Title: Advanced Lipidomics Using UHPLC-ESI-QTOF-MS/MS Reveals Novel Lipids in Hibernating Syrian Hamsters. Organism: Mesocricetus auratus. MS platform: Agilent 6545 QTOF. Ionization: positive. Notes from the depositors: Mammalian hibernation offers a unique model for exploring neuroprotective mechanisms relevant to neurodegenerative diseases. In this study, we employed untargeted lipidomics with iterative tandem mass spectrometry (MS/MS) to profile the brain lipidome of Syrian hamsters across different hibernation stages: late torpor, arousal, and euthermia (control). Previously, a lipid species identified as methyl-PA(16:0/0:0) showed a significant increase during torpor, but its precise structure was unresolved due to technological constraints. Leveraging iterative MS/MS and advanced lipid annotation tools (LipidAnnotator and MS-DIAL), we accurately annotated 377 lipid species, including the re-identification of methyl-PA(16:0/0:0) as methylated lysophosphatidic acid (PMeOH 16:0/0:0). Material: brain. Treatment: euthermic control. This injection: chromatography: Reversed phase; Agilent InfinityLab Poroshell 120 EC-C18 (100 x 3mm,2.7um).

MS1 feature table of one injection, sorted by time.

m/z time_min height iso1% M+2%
1131.490 5.05 1.0e3 84 -
1213.969 5.05 7.9e2 90 -
165.965 5.05 7.2e2 - -
1472.844 5.05 6.3e2 - -
399.349 5.08 1.3e3 - -
381.339 5.08 6.2e2 - -
126.127 5.08 5.4e2 - -
425.304 5.10 9.6e2 - -
409.328 5.11 3.5e3 - -
464.430 5.11 1.3e3 40 -
421.327 5.11 6.8e2 - -
371.228 5.11 5.3e2 - -
792.573 5.13 8.7e2 - -
491.384 5.13 6.9e2 - -
226.988 5.15 5.8e2 - -
488.394 5.16 1.4e3 - -
202.962 5.16 7.3e2 - -
338.255 5.16 6.9e2 - -
493.418 5.16 5.8e2 - -
132.139 5.16 5.7e2 - -
762.179 5.16 5.5e2 - -
413.365 5.16 5.2e2 - -
242.977 5.18 7.5e2 - -
776.577 5.20 1.1e3 54 -
269.035 5.20 6.4e2 - -
115.094 5.20 5.9e2 - -
272.945 5.20 5.7e2 - -
461.431 5.21 9.7e2 - -
131.163 5.21 7.9e2 - -
521.430 5.21 5.4e2 - -
300.289 5.23 5.3e2 - -
433.331 5.25 9.3e2 - -
492.387 5.25 5.2e2 - -
420.404 5.26 9.4e2 - -
601.474 5.26 7.4e2 - -
119.050 5.26 5.4e2 - -
475.423 5.28 8.0e2 - -
170.998 5.28 7.5e2 - -
466.367 5.28 5.5e2 - -
124.086 5.28 5.1e2 - -
138.092 5.30 5.4e2 - -
149.100 5.31 7.7e2 - -
240.153 5.31 7.0e2 - -
389.259 5.31 6.4e2 - -
104.992 5.33 1.3e3 - -
880.511 5.35 1.6e3 55 -
774.564 5.35 5.8e2 - -
902.493 5.35 5.3e2 - -
508.481 5.36 7.7e2 - -
227.024 5.36 5.1e2 - -
962.479 5.38 7.9e2 114 -
973.471 5.38 6.5e2 74 -
520.482 5.38 6.1e2 - -
152.144 5.38 6.0e2 - -
723.508 5.38 5.8e2 - -
951.491 5.38 5.3e2 91 -
463.378 5.41 5.2e2 - -
631.482 5.43 1.1e3 - -
171.156 5.43 9.5e2 - -
559.427 5.43 5.5e2 - -
484.384 5.43 5.4e2 - -
919.493 5.45 2.1e3 88 -
534.499 5.45 2.1e3 41 -
930.484 5.45 1.7e3 114 -
597.488 5.45 8.4e2 42 -
984.456 5.45 5.9e2 115 -
815.213 5.46 1.1e3 - -
816.215 5.48 9.6e2 - -
657.499 5.50 1.3e3 - -
711.495 5.50 8.5e2 - -
856.513 5.50 6.3e2 69 -
274.093 5.51 9.2e2 - -
1151.906 5.51 6.7e2 98 -
952.466 5.53 5.0e3 99 -
1203.733 5.53 4.3e3 64 29
963.458 5.53 4.0e3 93 -
974.448 5.53 2.1e3 101 -
1046.438 5.53 1.3e3 81 -
728.601 5.53 1.2e3 48 -
292.104 5.53 7.1e2 - -
110.084 5.53 6.6e2 - -
949.461 5.53 5.7e2 87 -
1385.833 5.53 5.5e2 - -
960.452 5.53 5.4e2 84 -
1057.431 5.55 1.3e3 103 -
152.107 5.55 9.3e2 - -
1163.740 5.55 6.3e2 - -
971.946 5.55 5.2e2 - -
686.182 5.56 4.0e3 59 45
469.328 5.56 9.4e2 - -
714.587 5.56 6.9e2 - -
157.140 5.56 6.7e2 - -
629.503 5.56 5.6e2 - -
700.571 5.58 1.0e3 - -
510.433 5.60 9.1e2 - -
214.982 5.60 6.0e2 - -
509.430 5.61 1.5e3 - -
440.358 5.63 5.1e2 - -
447.346 5.65 3.6e3 39 -
178.124 5.65 9.9e2 - -
440.409 5.65 9.2e2 - -
508.483 5.66 1.0e3 - -
626.216 5.66 5.5e2 - -
603.509 5.68 6.4e2 - -
469.435 5.68 5.1e2 - -
248.899 5.68 5.1e2 - -
505.396 5.71 4.7e3 - -
462.146 5.71 5.6e2 - -
534.499 5.73 2.3e3 47 -
476.446 5.73 6.7e2 - -
314.932 5.73 5.2e2 - -
120.983 5.75 5.3e2 - -
485.432 5.76 2.0e3 36 -
427.381 5.76 1.1e3 - -
748.567 5.76 7.2e2 - -
506.400 5.78 1.6e3 - -
726.587 5.78 1.0e3 49 46
1100.061 5.78 6.2e2 97 -
1122.045 5.78 5.5e2 114 -
455.344 5.80 5.3e2 - -
430.383 5.81 4.3e3 - -
469.364 5.81 1.1e3 - -
425.338 5.81 8.9e2 - -
470.368 5.81 6.7e2 - -
385.346 5.83 6.2e2 - -
240.153 5.84 5.3e2 - -
623.503 5.86 4.4e3 43 12
883.532 5.86 2.1e3 48 -
905.514 5.86 1.9e3 53 -
927.497 5.86 1.5e3 50 -
657.235 5.86 1.1e3 - -
1079.056 5.86 1.0e3 77 -
900.560 5.86 9.8e2 - -
234.185 5.86 9.2e2 - -
1112.031 5.86 6.8e2 97 -
1101.040 5.86 6.7e2 119 -
1123.022 5.86 6.1e2 90 -
1090.550 5.86 5.4e2 79 -
836.199 5.88 6.1e2 - -
498.404 5.89 5.1e2 - -
612.556 5.91 1.2e3 52 -
562.567 5.91 9.0e2 - -
103.955 5.91 6.5e2 - -
616.465 5.91 5.6e2 - -
697.525 5.91 5.2e2 - -
675.543 5.93 4.2e3 46 13
178.123 5.94 1.1e3 - -
132.138 5.94 5.8e2 - -
167.154 5.96 1.2e3 - -
238.093 5.96 9.5e2 - -
286.232 5.98 7.2e2 - -
461.361 5.98 5.1e2 - -
678.506 5.99 6.8e2 58 -
419.276 6.01 8.0e2 - -
876.559 6.03 3.2e3 51 -
1091.443 6.03 1.6e3 48 -
985.498 6.03 1.3e3 55 -
945.485 6.03 1.1e3 - -
126.127 6.03 6.8e2 - -
1011.494 6.03 6.0e2 - -
925.478 6.03 5.8e2 - -
501.383 6.04 5.5e2 - -
371.228 6.04 5.5e2 - -
484.412 6.04 5.4e2 - -
812.544 6.06 6.1e2 - -
479.404 6.08 6.0e2 - -
400.346 6.08 5.9e2 - -
656.225 6.09 1.6e3 - -
198.993 6.09 1.3e3 - -
657.227 6.09 1.1e3 - -
658.225 6.09 8.9e2 - -
739.525 6.09 7.4e2 - -
227.024 6.09 5.1e2 - -
557.449 6.13 2.1e3 - -
516.426 6.13 2.1e3 42 -
178.127 6.13 8.0e2 - -
662.511 6.13 6.0e2 - -
144.927 6.13 5.7e2 - -
1210.808 6.13 5.3e2 - -
352.975 6.13 5.1e2 - -
778.537 6.13 5.1e2 - -
701.559 6.14 2.7e3 43 -
902.574 6.14 2.4e3 64 -
1117.460 6.14 7.3e2 86 -
1251.838 6.14 6.3e2 98 -
264.965 6.14 5.6e2 - -
929.512 6.16 3.9e3 56 20
1011.515 6.16 9.6e2 48 -
971.499 6.16 6.4e2 - -
900.550 6.16 6.2e2 257 -
641.545 6.16 6.2e2 - -
226.988 6.16 6.1e2 - -
605.455 6.18 3.6e3 42 16
395.305 6.18 1.4e3 - -
409.321 6.18 1.2e3 - -
704.523 6.18 1.1e3 51 -
575.504 6.18 1.0e3 47 -
228.178 6.18 8.7e2 - -
558.453 6.18 7.4e2 - -
649.518 6.18 6.2e2 - -
437.352 6.18 6.2e2 - -
936.621 6.18 5.8e2 73 -
838.559 6.18 5.2e2 - -
1546.882 6.19 4.5e3 79 46
1568.864 6.19 4.4e3 81 40
901.393 6.19 1.6e3 31 -
1590.844 6.19 1.3e3 84 46
429.289 6.19 1.2e3 - -
806.919 6.19 1.1e3 60 -
558.424 6.19 8.2e2 - -
366.139 6.19 7.4e2 - -
672.527 6.19 7.3e2 - -
994.867 6.19 6.8e2 74 -
866.908 6.19 5.7e2 118 -
210.113 6.19 5.3e2 - -
198.185 6.21 1.7e3 - -
1181.751 6.21 1.1e3 60 -
493.433 6.21 1.0e3 - -
889.899 6.21 9.3e2 89 -
901.892 6.21 8.2e2 59 -
553.389 6.23 3.0e3 40 -
808.512 6.23 2.8e3 54 20
569.383 6.23 7.9e2 - -
928.506 6.23 6.1e2 - -
773.947 6.23 6.1e2 82 -
703.543 6.23 5.5e2 - -
884.543 6.24 3.4e3 - -
599.503 6.24 2.9e3 - -
793.498 6.24 1.3e3 - -
788.543 6.24 1.2e3 - -
771.517 6.24 7.8e2 46 -
852.475 6.24 5.3e2 - -
906.525 6.26 9.8e2 - -
178.123 6.26 9.4e2 - -
950.488 6.26 5.1e2 - -
830.493 6.28 1.1e3 43 -
889.232 6.29 9.4e2 79 77
652.411 6.29 6.1e2 - -
273.185 6.29 5.4e2 - -
858.506 6.31 1.8e3 73 -
880.487 6.31 1.0e3 56 -
754.538 6.31 8.3e2 66 -
566.428 6.31 6.6e2 - -
251.185 6.31 6.2e2 - -
564.429 6.33 2.1e3 - -
164.924 6.36 1.1e3 - -
131.006 6.36 5.2e2 - -
766.580 6.38 4.5e3 53 17
868.519 6.38 3.1e3 41 18
856.508 6.38 1.4e3 54 -
445.380 6.38 1.1e3 - -
814.558 6.38 8.6e2 40 -
950.520 6.38 8.3e2 - -
565.433 6.38 8.0e2 - -
699.551 6.38 7.6e2 - -
797.532 6.38 6.6e2 63 -
912.621 6.38 6.5e2 - -
900.472 6.38 5.4e2 - -
876.550 6.39 1.1e3 59 -
819.514 6.39 7.8e2 51 -
878.491 6.39 7.7e2 76 -
933.509 6.41 6.8e2 83 -
414.372 6.41 5.7e2 - -
494.566 6.43 3.3e3 37 -
762.506 6.44 3.2e3 47 11
721.585 6.44 2.7e3 46 -
784.510 6.44 2.1e3 63 -
801.227 6.44 5.6e2 81 97
236.970 6.44 5.1e2 - -
760.200 6.46 1.8e3 73 58
730.538 6.46 1.7e3 - -
806.492 6.46 6.9e2 56 -
626.571 6.46 5.9e2 - -
186.912 6.46 5.4e2 - -
743.567 6.46 5.2e2 - -
601.518 6.48 8.6e2 52 -
211.144 6.48 5.4e2 - -
465.331 6.49 5.4e2 - -
955.491 6.51 1.2e3 99 -
731.540 6.51 8.0e2 - -
367.270 6.51 7.0e2 - -
752.521 6.51 6.0e2 71 -
966.482 6.53 8.3e2 117 -
977.472 6.53 8.2e2 103 -
689.557 6.53 7.8e2 - -
1231.763 6.53 7.3e2 70 -
657.235 6.54 2.1e3 34 -
1209.781 6.54 7.9e2 94 -
802.535 6.54 5.3e2 - -
832.507 6.56 8.6e2 - -
659.518 6.58 8.0e2 - -
345.232 6.58 5.6e2 - -
700.555 6.58 5.5e2 - -
854.492 6.58 5.2e2 - -
739.523 6.59 4.9e3 51 13
613.518 6.59 1.3e3 46 -
895.530 6.59 8.1e2 - -
339.289 6.59 7.8e2 - -
144.927 6.59 5.6e2 - -
810.527 6.61 2.5e3 61 -
934.526 6.61 1.5e3 49 -
698.499 6.61 1.2e3 44 -
852.524 6.63 4.7e3 40 17
808.560 6.63 4.3e3 44 -
710.592 6.63 3.9e3 47 13
685.530 6.63 9.0e2 65 -
888.619 6.63 7.1e2 - -
790.552 6.63 6.3e2 - -
601.474 6.64 7.9e2 - -
433.283 6.64 6.5e2 - -
1040.471 6.64 6.3e2 63 -
109.101 6.64 5.9e2 - -
103.131 6.66 2.6e3 - -
804.553 6.66 2.1e3 62 -
112.095 6.66 1.4e3 - -
385.346 6.68 1.5e3 30 -
116.144 6.68 9.3e2 - -
738.507 6.69 4.6e3 - -
760.494 6.69 1.2e3 - -
232.930 6.69 6.6e2 - -
159.036 6.69 6.6e2 - -
241.040 6.71 6.8e2 - -
756.553 6.73 1.7e3 - -
838.539 6.73 1.0e3 53 -
728.523 6.73 9.8e2 60 -
603.509 6.73 5.5e2 - -
792.554 6.74 1.1e3 50 -
171.156 6.74 9.7e2 - -
788.522 6.79 4.0e3 54 23
611.539 6.79 7.0e2 57 -
551.503 6.81 3.2e3 41 -
833.513 6.81 1.5e3 - -
855.496 6.81 8.7e2 - -
762.506 6.83 1.5e3 43 -
746.614 6.83 1.0e3 43 -
718.538 6.83 7.9e2 50 -
138.091 6.88 6.4e2 - -
754.537 6.89 7.0e2 46 -
536.164 6.89 6.5e2 54 -
110.084 6.89 6.2e2 - -
210.113 6.89 5.4e2 - -
393.297 6.91 5.7e2 - -
226.989 6.91 5.4e2 - -
536.515 6.91 5.1e2 - -
818.571 6.93 6.4e2 - -
880.584 6.94 1.6e3 55 21
881.513 6.94 1.3e3 53 -
126.127 6.94 5.8e2 - -
252.159 6.94 5.7e2 - -
859.531 6.96 2.4e3 54 16
279.159 6.98 5.8e2 - -
651.535 6.99 3.8e3 51 18
933.545 6.99 1.8e3 58 -
768.553 6.99 1.1e3 65 -
955.528 6.99 1.1e3 52 -
928.591 6.99 9.1e2 - -
911.564 7.01 1.6e3 65 -
192.138 7.03 5.9e2 - -
616.464 7.03 5.1e2 - -
610.576 7.04 5.8e2 - -
764.522 7.06 1.9e3 40 -
178.125 7.06 1.2e3 - -
456.285 7.06 8.2e2 - -
730.619 7.08 4.3e3 40 13
752.601 7.08 1.5e3 49 -
854.540 7.08 1.2e3 44 -
551.503 7.09 2.4e3 35 -
160.973 7.09 7.2e2 - -
810.573 7.09 6.8e2 49 -
745.499 7.09 6.4e2 - -
497.466 7.09 6.0e2 - -
122.054 7.09 6.0e2 - -
746.509 7.09 5.7e2 - -
838.539 7.13 2.2e3 49 21
568.541 7.13 2.1e3 44 -
730.537 7.13 1.4e3 40 -
532.469 7.13 6.6e2 - -
337.146 7.13 5.7e2 - -
211.143 7.13 5.3e2 - -
510.487 7.14 6.6e2 - -
228.984 7.14 6.6e2 - -
190.126 7.14 6.2e2 - -
264.964 7.14 6.2e2 - -
101.060 7.14 5.3e2 - -
603.534 7.16 2.7e3 47 -
642.594 7.16 1.4e3 26 -
885.545 7.16 9.2e2 84 -
814.538 7.16 7.5e2 55 -
210.197 7.16 6.4e2 - -
495.488 7.16 6.1e2 - -
440.358 7.16 5.6e2 - -
498.401 7.16 5.3e2 - -
157.140 7.18 7.7e2 - -
389.258 7.18 5.7e2 - -
126.128 7.18 5.7e2 - -
907.528 7.18 5.5e2 - -
132.139 7.19 5.5e2 - -
421.360 7.21 7.1e2 - -
606.459 7.21 6.8e2 - -
449.395 7.21 5.1e2 - -
